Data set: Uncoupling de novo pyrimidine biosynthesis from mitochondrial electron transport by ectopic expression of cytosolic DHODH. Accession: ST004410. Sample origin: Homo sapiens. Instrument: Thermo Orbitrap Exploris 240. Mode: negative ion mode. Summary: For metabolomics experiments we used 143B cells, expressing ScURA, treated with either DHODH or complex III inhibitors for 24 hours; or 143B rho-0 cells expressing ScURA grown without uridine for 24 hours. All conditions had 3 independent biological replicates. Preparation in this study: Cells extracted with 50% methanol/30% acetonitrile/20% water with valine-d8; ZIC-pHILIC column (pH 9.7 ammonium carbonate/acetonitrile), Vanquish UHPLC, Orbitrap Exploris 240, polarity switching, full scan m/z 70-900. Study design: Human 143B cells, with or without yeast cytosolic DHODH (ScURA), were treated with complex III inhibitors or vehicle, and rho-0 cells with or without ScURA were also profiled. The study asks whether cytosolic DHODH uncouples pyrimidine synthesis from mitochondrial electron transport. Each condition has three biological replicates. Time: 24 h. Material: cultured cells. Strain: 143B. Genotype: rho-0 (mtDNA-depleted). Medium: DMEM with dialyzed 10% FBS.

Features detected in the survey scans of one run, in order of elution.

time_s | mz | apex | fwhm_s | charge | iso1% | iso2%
335 | 290.029 | 1.4e5 | 7 | - | - | -
336 | 116.928 | 4.9e5 | 4 | - | - | -
336 | 273.076 | 1.5e5 | 12 | - | - | -
337 | 165.041 | 2.1e5 | 50 | - | - | -
339 | 169.098 | 2.8e5 | 23 | - | - | -
339 | 238.128 | 2.0e5 | 27 | - | - | -
340 | 91.022 | 7.1e5 | 58 | - | - | -
340 | 194.906 | 2.2e5 | 7 | - | - | -
341 | 178.903 | 2.1e5 | 27 | - | - | -
342 | 377.141 | 1.2e5 | 9 | - | - | -
343 | 167.058 | 2.0e5 | 33 | - | - | -
343 | 168.050 | 2.0e5 | 18 | - | - | -
344 | 142.917 | 2.9e5 | 19 | - | - | -
344 | 237.134 | 1.6e5 | 16 | - | - | -
345 | 80.917 | 9.6e5 | 24 | - | - | -
345 | 78.919 | 9.5e5 | 22 | - | - | -
345 | 146.966 | 3.1e5 | 17 | - | - | -
345 | 199.134 | 1.5e5 | 10 | - | - | -
346 | 206.047 | 3.6e5 | 10 | - | - | -
346 | 140.919 | 3.3e5 | 11 | - | - | -
347 | 61.004 | 3.0e5 | 19 | - | - | -
347 | 89.043 | 2.4e5 | 14 | - | - | -
348 | 61.000 | 6.6e5 | 6 | - | - | -
348 | 60.987 | 5.7e5 | 6 | - | - | -
348 | 172.958 | 1.5e5 | 7 | - | - | -
351 | 185.155 | 1.8e5 | 6 | - | - | -
352 | 224.013 | 2.3e5 | 6 | - | - | -
352 | 269.249 | 1.4e5 | 8 | - | - | -
353 | 84.009 | 2.0e5 | 29 | - | - | -
353 | 74.025 | 1.4e5 | 26 | - | - | -
355 | 131.071 | 1.2e5 | 8 | - | - | -
356 | 157.025 | 8.0e5 | 12 | - | - | -
356 | 189.035 | 2.4e5 | 11 | - | - | -
356 | 252.884 | 1.9e5 | 16 | - | - | -
356 | 119.947 | 1.7e5 | 19 | - | - | -
356 | 254.882 | 1.2e5 | 7 | - | - | -
357 | 281.161 | 1.7e5 | 11 | - | - | -
358 | 187.038 | 4.9e5 | 12 | - | - | -
358 | 76.970 | 2.0e5 | 30 | - | - | -
358 | 71.014 | 1.5e5 | 15 | - | - | -
